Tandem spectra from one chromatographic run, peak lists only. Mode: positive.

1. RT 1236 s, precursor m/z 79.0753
> 33 %: [63.9979]
8–33 %: [61.0108, 62.0186]
≤ 8 %: [62.9901]

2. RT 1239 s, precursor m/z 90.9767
> 33 %: [61.7503, 65.0388, 73.0840, 78.2356]
8–33 %: [80.2913]

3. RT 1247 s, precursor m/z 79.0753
> 33 %: [63.9979]
8–33 %: [61.0108]
≤ 8 %: [62.0186]

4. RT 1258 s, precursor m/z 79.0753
> 33 %: [63.9979]
8–33 %: [61.0108]
≤ 8 %: [62.0186, 62.9900]

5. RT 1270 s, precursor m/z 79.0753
> 33 %: [61.0108, 63.9979]
≤ 8 %: [62.0186, 62.9901]

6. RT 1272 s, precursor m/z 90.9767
> 33 %: [62.9818, 65.0386]
8–33 %: [59.0009]

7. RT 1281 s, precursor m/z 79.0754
> 33 %: [61.0108, 63.9979]
≤ 8 %: [55.4536, 62.0186, 62.9901]

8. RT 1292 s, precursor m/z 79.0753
> 33 %: [61.0108, 63.9979]
≤ 8 %: [62.0186, 62.9900, 64.4755]

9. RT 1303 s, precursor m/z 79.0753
> 33 %: [61.0109, 63.9979]
≤ 8 %: [62.0186, 68.1865]

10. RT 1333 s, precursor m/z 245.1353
> 33 %: [245.1357]
8–33 %: [201.0246, 215.0401, 231.0350]
≤ 8 %: [79.8936, 90.9766, 112.8985, 115.0389, 146.9121, 164.9231, 178.9023, 187.0093, 215.1025, 217.0191, 235.2124]

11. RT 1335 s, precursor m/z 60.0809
> 33 %: [60.0809]
8–33 %: [60.0446, 60.0558]

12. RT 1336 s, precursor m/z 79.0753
> 33 %: [61.0108, 63.9978]
≤ 8 %: [51.8939, 53.4500, 62.0186]

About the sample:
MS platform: Q Exactive HF
Extract: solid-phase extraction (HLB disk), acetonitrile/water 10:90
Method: LC-HRMS Q Exactive HF, positive mode
Material: river surface water
Setting: river, Luxembourg monitoring
Dataset: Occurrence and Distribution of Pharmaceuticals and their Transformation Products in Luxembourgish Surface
